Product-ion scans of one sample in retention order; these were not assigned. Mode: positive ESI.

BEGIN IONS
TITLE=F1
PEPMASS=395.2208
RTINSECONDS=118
70.068 16
86.098 12
110.074 58
138.067 11
155.092 48
156.095 17
166.061 7
168.101 8
176.086 19
183.147 11
199.114 10
201.134 7
217.116 37
218.120 9
223.147 6
235.116 10
244.172 8
248.107 12
249.101 21
250.104 14
266.125 100
267.116 10
276.172 14
279.131 9
285.127 7
295.169 9
296.159 11
302.164 14
303.140 7
314.172 10
315.180 8
322.181 8
328.142 11
329.141 8
345.160 10
363.181 7
END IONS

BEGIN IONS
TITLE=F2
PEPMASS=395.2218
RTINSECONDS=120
70.067 14
86.096 14
110.073 100
111.073 15
137.103 7
155.094 99
156.093 6
166.065 8
173.082 7
174.096 7
183.150 11
199.107 19
207.109 6
208.116 9
209.091 9
217.121 63
218.120 16
221.106 15
225.142 9
245.112 12
249.093 42
266.129 93
267.122 14
277.181 7
294.174 7
300.145 16
314.172 13
322.168 8
327.167 7
328.139 14
339.195 13
340.208 19
345.172 13
346.162 11
363.179 30
364.179 9
END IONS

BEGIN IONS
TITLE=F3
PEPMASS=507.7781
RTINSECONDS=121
155.097 29
159.094 13
175.086 13
180.116 30
181.103 19
191.081 18
197.134 18
204.083 14
208.112 23
217.118 100
235.120 20
237.122 22
241.100 14
261.126 21
263.138 21
266.135 26
279.132 18
285.138 15
293.191 21
295.148 16
296.161 14
300.151 15
314.175 38
315.169 23
327.154 20
328.176 29
329.191 28
336.704 15
344.189 16
345.165 29
346.164 15
347.155 16
353.194 16
363.176 36
446.237 16
473.215 18
END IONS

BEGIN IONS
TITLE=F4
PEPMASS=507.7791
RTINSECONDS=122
110.072 15
155.091 19
167.116 8
180.114 9
181.100 15
183.147 9
191.081 17
198.127 8
208.108 8
209.093 12
213.118 11
217.119 100
218.121 24
223.129 12
226.120 16
235.119 13
237.117 27
246.127 14
249.104 18
266.128 43
286.141 9
296.172 12
299.170 9
300.141 16
314.169 54
318.161 14
327.157 12
328.175 19
345.167 21
346.155 32
363.181 25
446.218 11
473.224 16
474.208 48
475.216 8
491.238 19
END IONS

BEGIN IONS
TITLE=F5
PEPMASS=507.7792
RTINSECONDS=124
70.067 10
110.074 21
155.095 19
181.097 16
191.081 11
195.111 16
199.108 14
208.108 21
209.093 10
217.119 100
218.123 14
226.119 10
235.121 17
237.118 31
244.133 11
263.128 18
266.127 51
272.141 12
286.134 8
314.172 70
315.176 18
327.158 14
328.188 35
337.200 9
337.703 10
339.214 9
345.170 21
346.157 30
363.177 45
364.177 12
391.696 8
446.210 9
473.225 23
474.210 28
475.224 10
476.252 10
END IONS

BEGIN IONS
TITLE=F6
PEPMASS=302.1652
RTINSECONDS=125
70.068 22
71.076 9
84.046 44
86.097 8
98.058 24
115.086 8
119.053 11
125.066 9
127.055 8
130.052 20
134.053 8
135.088 9
136.077 35
137.069 15
143.040 7
143.124 8
147.075 46
148.077 15
151.121 7
167.111 12
169.134 66
170.083 12
176.065 7
183.075 9
197.127 49
198.130 9
204.110 17
215.113 9
227.106 22
233.129 100
244.130 47
245.136 8
248.932 8
260.056 8
262.106 9
272.169 9
END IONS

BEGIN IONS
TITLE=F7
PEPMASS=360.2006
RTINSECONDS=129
72.085 8
84.080 9
85.048 10
86.090 9
91.057 9
98.021 9
104.056 25
116.074 7
158.123 7
160.133 10
169.202 8
172.033 8
182.054 5
183.107 10
202.121 6
208.008 7
215.128 14
222.121 14
227.097 11
229.156 100
230.158 12
237.099 11
245.105 11
247.112 10
263.140 15
272.137 9
273.042 9
273.137 11
281.127 6
284.052 7
285.084 9
313.075 10
313.166 11
324.237 8
337.219 7
358.062 7
END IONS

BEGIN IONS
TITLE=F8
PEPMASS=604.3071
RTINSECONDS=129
77.966 8
85.053 8
86.097 8
136.074 25
147.074 14
156.077 8
169.134 45
172.108 9
183.116 9
197.129 36
211.133 10
213.082 10
227.107 10
229.124 20
232.091 9
233.129 28
244.127 100
261.121 53
262.132 10
293.115 8
296.123 8
326.167 44
332.193 12
335.711 10
360.186 21
364.155 9
374.678 9
406.145 8
407.186 11
410.925 11
423.239 11
441.235 13
457.856 9
461.231 10
489.232 40
490.238 18
END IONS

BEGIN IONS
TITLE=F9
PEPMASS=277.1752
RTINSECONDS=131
70.067 75
72.086 17
84.044 19
85.042 7
86.097 73
98.059 23
101.022 10
110.070 9
115.090 20
120.945 8
130.048 16
136.098 9
146.059 8
147.077 23
151.117 8
153.137 9
165.146 8
167.152 8
169.136 66
183.149 100
184.160 9
186.095 9
193.134 10
197.121 21
198.135 8
202.112 9
210.997 11
211.145 65
212.149 12
227.102 51
228.105 9
231.111 10
244.131 26
245.150 8
264.211 10
265.200 15
END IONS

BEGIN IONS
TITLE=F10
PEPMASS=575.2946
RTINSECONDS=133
70.069 12
115.082 7
120.084 40
121.085 10
142.088 6
158.058 6
167.117 10
198.124 13
213.120 12
216.105 7
217.132 100
218.136 10
226.120 39
234.110 17
239.095 5
245.131 45
246.134 8
267.103 8
272.126 6
296.163 7
313.151 6
314.148 10
323.178 10
331.164 54
332.156 7
342.173 6
359.124 6
359.209 7
364.179 5
367.202 6
405.849 5
428.214 94
429.217 31
443.249 5
489.297 6
575.290 18
END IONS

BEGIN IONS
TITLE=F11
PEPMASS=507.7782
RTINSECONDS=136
70.068 53
86.097 21
98.063 13
155.091 31
162.096 19
180.118 16
181.098 38
183.150 14
191.083 17
215.136 14
217.120 100
218.119 21
226.119 18
234.105 16
237.118 32
244.166 31
246.126 25
249.099 15
266.121 31
267.123 19
272.147 13
300.164 13
310.172 14
312.192 24
314.172 41
315.174 21
328.178 24
331.118 14
345.167 53
346.167 29
363.177 35
411.493 14
443.254 16
446.220 14
474.211 24
491.237 18
END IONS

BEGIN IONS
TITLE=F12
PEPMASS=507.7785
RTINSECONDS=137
70.068 22
98.059 11
110.078 15
155.095 14
191.081 23
201.107 12
208.107 12
209.097 10
213.127 14
217.120 100
235.111 12
237.118 11
245.112 13
246.127 22
249.100 13
266.124 37
268.108 12
285.978 12
286.140 14
296.163 11
298.145 10
300.158 23
301.135 11
314.170 63
327.145 13
328.169 23
343.664 10
345.166 23
346.154 56
363.171 35
376.160 13
399.722 12
429.503 11
473.220 13
474.218 27
491.245 13
END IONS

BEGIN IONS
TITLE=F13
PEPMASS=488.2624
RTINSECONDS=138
70.069 4
102.050 4
120.085 17
126.053 4
136.079 5
147.074 19
167.118 8
181.101 4
195.118 6
212.142 5
213.118 4
217.133 56
218.150 5
233.134 6
234.129 4
244.129 100
245.126 20
261.121 5
341.182 76
342.182 8
342.719 5
END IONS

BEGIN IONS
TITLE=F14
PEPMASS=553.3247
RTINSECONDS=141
70.069 12
167.080 9
183.152 20
184.108 9
195.074 8
211.141 25
212.103 31
217.126 6
227.178 10
229.155 100
230.121 45
231.152 5
236.079 6
239.140 9
244.131 31
245.123 14
254.116 6
267.134 12
302.143 5
308.167 11
309.150 15
310.152 16
316.128 6
322.174 5
324.180 5
325.191 36
326.188 11
343.097 6
343.194 24
405.208 8
422.225 6
423.237 7
439.682 6
440.248 12
496.671 6
536.291 7
END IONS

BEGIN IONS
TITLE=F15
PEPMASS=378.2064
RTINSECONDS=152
70.070 57
86.096 35
87.059 7
115.050 18
120.080 9
125.072 26
139.081 7
141.100 10
150.057 11
156.101 11
157.061 22
167.083 52
175.072 31
177.060 8
184.109 46
185.053 9
195.076 19
201.126 20
203.066 14
204.067 13
212.103 100
213.104 10
229.153 81
230.160 8
231.159 9
239.137 9
263.140 12
264.135 12
270.151 18
271.163 8
282.105 10
300.124 7
307.178 8
308.165 21
309.147 35
316.152 11
END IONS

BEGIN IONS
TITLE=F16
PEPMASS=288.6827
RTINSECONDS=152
70.068 21
86.095 8
95.060 8
110.075 100
111.076 8
112.078 9
116.073 28
117.079 6
126.058 9
135.081 8
162.079 8
164.085 8
166.067 7
171.090 5
178.135 62
179.136 22
183.151 10
184.066 7
189.107 6
190.143 6
193.134 6
194.136 6
195.097 7
197.096 7
199.043 5
204.065 8
205.140 6
206.124 24
217.096 7
223.154 93
224.163 12
234.115 6
244.936 6
246.114 6
251.151 55
255.033 5
END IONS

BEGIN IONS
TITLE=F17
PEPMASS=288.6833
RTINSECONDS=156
70.069 19
84.080 4
95.064 13
110.074 93
111.082 9
116.072 26
121.043 4
138.071 4
141.110 4
151.112 4
164.085 5
178.135 54
179.138 8
181.105 6
206.130 6
223.156 100
224.155 12
251.152 15
277.144 4
284.116 5
END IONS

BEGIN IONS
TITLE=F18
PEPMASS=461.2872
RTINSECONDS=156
70.062 11
98.059 8
102.089 5
110.070 6
120.077 5
126.056 6
141.140 4
145.105 4
169.134 39
170.134 12
185.166 5
195.121 7
197.130 38
198.135 9
204.083 6
221.086 4
234.124 7
247.105 5
257.185 4
263.139 100
264.144 16
271.160 4
306.155 6
318.223 5
332.693 4
348.201 4
360.196 80
361.196 24
363.695 4
364.213 12
382.142 5
390.209 4
404.156 8
END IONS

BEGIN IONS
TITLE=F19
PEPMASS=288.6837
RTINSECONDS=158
70.069 6
83.061 8
95.059 4
110.072 100
116.073 13
138.068 4
178.134 46
179.133 7
183.150 4
189.098 4
190.134 4
206.133 6
223.155 40
224.157 19
234.130 7
249.143 4
251.144 12
260.148 4
END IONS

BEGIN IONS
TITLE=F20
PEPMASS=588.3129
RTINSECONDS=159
95.059 13
121.092 14
146.067 10
150.061 10
159.086 11
169.136 9
181.135 12
183.145 22
185.166 9
188.057 12
199.102 22
213.090 15
217.132 20
218.140 12
227.101 37
229.134 13
237.050 9
245.132 15
246.101 10
247.128 18
263.145 24
282.936 12
326.175 15
340.999 9
344.180 100
345.172 10
349.145 9
372.177 9
378.178 33
424.157 9
441.220 11
459.535 10
489.255 13
491.246 21
567.651 12
585.342 9
END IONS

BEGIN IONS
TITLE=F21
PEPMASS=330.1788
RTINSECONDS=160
70.068 21
72.084 9
84.046 26
95.053 8
109.069 13
118.087 21
120.081 38
122.054 12
141.101 56
151.085 14
152.098 30
166.099 11
169.099 66
170.099 25
181.088 9
195.114 11
199.122 13
201.088 11
217.131 51
218.129 10
226.061 10
227.109 25
229.061 12
241.100 10
245.129 28
246.139 9
247.132 12
249.123 10
259.079 9
270.164 38
271.161 14
289.177 12
290.979 9
298.155 100
299.154 15
326.179 10
END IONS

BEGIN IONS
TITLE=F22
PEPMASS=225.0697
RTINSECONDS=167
152.049 15
179.060 100
180.067 13
196.089 6
207.051 28
208.054 7
225.070 6
END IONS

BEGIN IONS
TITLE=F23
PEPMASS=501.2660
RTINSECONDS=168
70.065 11
120.085 18
136.076 29
155.082 59
156.085 5
183.085 6
183.149 34
184.075 18
201.143 8
204.140 12
213.088 25
217.129 25
229.100 22
230.113 100
231.117 11
233.128 39
240.172 25
245.129 24
252.135 24
261.126 16
269.166 9
284.142 8
301.189 20
302.182 5
318.148 5
329.188 8
337.225 34
365.219 15
366.223 10
387.202 15
390.185 6
400.208 10
408.191 7
409.187 6
476.252 8
477.260 6
END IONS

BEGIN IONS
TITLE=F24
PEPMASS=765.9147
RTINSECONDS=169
120.084 7
127.085 6
155.084 32
213.088 5
229.155 100
230.133 9
245.127 7
252.131 12
261.121 5
284.141 6
302.155 16
303.157 5
337.224 18
365.222 9
376.225 8
399.201 7
530.302 24
531.308 7
594.326 10
595.332 4
END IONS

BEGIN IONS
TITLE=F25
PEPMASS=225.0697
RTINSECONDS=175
120.049 4
152.047 5
170.056 7
171.055 6
179.062 100
180.064 22
181.071 7
197.067 5
207.054 44
208.057 5
225.067 14
END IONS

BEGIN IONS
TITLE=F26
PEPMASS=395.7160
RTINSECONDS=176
70.069 29
71.074 14
91.051 21
98.059 13
107.041 12
120.085 18
127.088 42
136.077 100
138.983 12
144.936 14
147.046 17
148.076 20
155.079 21
166.058 13
172.108 26
183.138 18
193.098 16
196.139 15
197.125 21
202.138 12
205.039 12
217.133 88
218.133 12
229.146 56
230.156 14
233.131 71
238.130 12
245.127 49
246.127 13
255.104 13
257.131 26
261.120 42
269.158 12
273.126 17
274.138 27
302.146 40
END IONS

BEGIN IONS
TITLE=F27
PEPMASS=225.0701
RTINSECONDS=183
152.052 15
153.050 6
171.055 6
179.060 100
180.064 14
181.069 8
197.069 4
207.057 33
208.061 10
END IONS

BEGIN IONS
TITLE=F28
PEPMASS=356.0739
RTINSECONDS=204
114.111 7
153.053 8
170.057 6
179.058 80
180.058 6
181.077 12
182.082 7
197.077 8
198.072 14
207.053 66
208.055 32
219.022 23
220.025 12
225.067 38
237.030 56
238.032 7
244.046 15
253.044 26
255.052 25
256.041 7
257.041 8
263.055 16
269.022 9
273.054 100
274.051 18
275.049 8
277.047 6
281.029 10
291.061 9
299.041 6
317.039 8
END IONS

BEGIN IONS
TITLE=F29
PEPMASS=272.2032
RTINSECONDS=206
137.110 10
146.066 11
157.082 9
158.050 8
159.067 36
160.072 8
168.080 16
169.077 6
184.076 22
185.080 15
186.085 9
187.096 10
195.131 5
199.087 6
201.088 7
207.052 6
231.091 8
245.115 6
255.053 7
267.133 10
270.108 7
270.182 58
272.200 100
END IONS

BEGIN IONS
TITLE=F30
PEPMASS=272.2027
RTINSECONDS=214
130.068 3
132.104 4
146.062 6
158.055 7
159.071 36
160.073 13
168.081 4
172.078 29
173.078 5
174.087 7
175.064 5
179.059 3
184.075 47
185.082 15
186.087 19
187.131 4
194.109 5
198.090 5
199.096 3
200.069 3
219.100 6
228.049 4
228.145 5
235.071 3
246.194 6
247.987 4
252.191 4
263.179 4
267.144 5
270.185 46
272.202 100
END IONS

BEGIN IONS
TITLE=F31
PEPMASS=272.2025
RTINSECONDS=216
68.018 4
130.061 3
133.057 5
158.058 3
159.070 31
160.069 12
161.077 2
168.085 3
169.999 2
172.074 23
173.079 8
174.011 4
175.072 3
178.054 2
184.076 42
185.080 10
186.092 13
187.096 3
187.908 3
198.094 11
199.078 3
200.122 3
206.045 2
223.081 5
224.059 7
247.095 4
250.089 4
255.073 3
256.164 3
270.181 25
272.200 100
END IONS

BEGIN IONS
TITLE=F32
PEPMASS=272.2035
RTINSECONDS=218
77.040 6
98.065 6
145.055 5
158.066 4
159.068 47
160.070 9
168.079 6
169.974 6
171.064 4
172.077 48
173.082 8
174.095 6
175.058 17
184.076 62
185.082 31
186.093 9
188.074 6
198.090 17
199.096 4
203.955 5
208.053 5
228.126 4
241.109 4
246.004 6
256.174 5
270.184 59
272.202 100
END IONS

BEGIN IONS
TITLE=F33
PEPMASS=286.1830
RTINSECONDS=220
120.056 6
130.068 6
147.062 10
158.058 13
159.065 29
160.076 6
162.058 8
172.082 16
173.088 6
175.061 23
183.059 6
184.073 21
185.055 9
186.086 13
188.087 7
198.095 12
200.073 9
201.067 6
202.084 7
216.091 7
227.135 8
240.137 7
244.945 6
245.165 8
269.148 8
270.186 49
271.190 7
282.185 10
284.202 8
286.182 100
END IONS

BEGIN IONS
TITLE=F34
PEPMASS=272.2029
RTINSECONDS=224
144.048 3
159.069 55
160.076 5
162.082 2
168.087 4
169.003 3
172.079 14
175.069 3
183.064 3
184.076 32
185.081 20
186.090 10
198.090 6
200.098 3
212.908 3
229.177 3
270.184 28
272.202 100
END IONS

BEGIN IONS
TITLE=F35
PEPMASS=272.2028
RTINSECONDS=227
146.059 4
158.058 2
159.069 31
160.071 7
162.049 2
168.078 4
172.077 13
173.082 8
175.065 5
184.074 23
185.080 20
186.088 12
187.105 2
198.087 3
201.116 1
212.118 1
215.932 2
270.186 33
272.200 100
END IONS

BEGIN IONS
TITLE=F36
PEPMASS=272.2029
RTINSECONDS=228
147.116 6
156.077 6
158.058 5
158.925 5
159.067 59
160.071 8
170.057 4
171.064 4
171.957 4
172.074 56
173.084 9
175.062 12
184.076 68
184.152 4
185.081 37
186.089 16
187.908 6
198.090 9
199.105 4
225.103 8
253.183 5
255.094 6
270.184 100
END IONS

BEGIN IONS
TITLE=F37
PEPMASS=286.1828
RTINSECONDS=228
75.948 14
103.050 13
120.042 10
129.067 8
144.047 8
146.062 15
149.086 11
156.085 11
157.050 9
158.058 26
159.070 100
160.072 22
162.058 19
171.064 12
172.073 28
175.060 60
176.064 10
180.083 11
183.061 18
184.076 54
185.079 15
186.079 25
187.091 13
188.072 40
198.090 29
200.104 20
202.088 15
203.082 16
212.103 12
226.128 30
226.924 12
227.121 13
245.015 10
270.186 50
271.186 14
284.180 12
END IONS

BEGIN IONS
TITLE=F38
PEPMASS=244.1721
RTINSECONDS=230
130.061 2
147.062 4
159.068 58
160.072 9
161.077 3
168.080 8
169.084 3
172.077 13
173.081 10
175.067 6
184.076 51
185.079 19
186.067 3
242.156 28
244.168 100
END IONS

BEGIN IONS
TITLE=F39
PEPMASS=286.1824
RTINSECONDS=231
91.057 5
95.041 5
129.071 5
144.086 6
146.059 5
147.070 6
155.083 5
156.085 5
158.060 17
159.068 25
160.070 10
162.054 4
165.074 6
172.075 6
174.055 5
175.059 16
176.069 5
183.070 12
184.073 35
185.079 16
186.092 5
187.057 6
188.074 8
194.038 6
196.077 5
198.091 37
199.087 5
200.083 6
202.084 5
211.098 8
213.131 6
226.125 9
240.143 9
255.114 5
270.180 14
286.181 100
END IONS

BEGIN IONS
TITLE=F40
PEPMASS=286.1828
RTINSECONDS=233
120.049 20
144.048 29
145.053 19
146.062 27
147.070 14
155.060 15
156.077 18
158.061 68
159.069 100
159.174 13
160.072 29
162.060 43
168.077 13
170.057 17
172.075 55
175.063 41
176.069 29
180.084 14
183.069 16
184.073 66
185.085 38
186.063 13
187.061 35
188.074 21
194.909 23
196.086 20
198.091 65
199.099 24
202.088 19
212.114 17
226.139 14
240.141 27
242.160 14
242.895 18
268.173 17
284.200 38
END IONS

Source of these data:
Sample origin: Pseudomonas aeruginosa
Mass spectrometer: microTOF LC
Study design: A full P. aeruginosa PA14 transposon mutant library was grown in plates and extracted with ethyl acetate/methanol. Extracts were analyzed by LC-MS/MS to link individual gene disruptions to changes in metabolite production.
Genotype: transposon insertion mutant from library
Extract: ethyl acetate/methanol
Strain: PA14
Dataset: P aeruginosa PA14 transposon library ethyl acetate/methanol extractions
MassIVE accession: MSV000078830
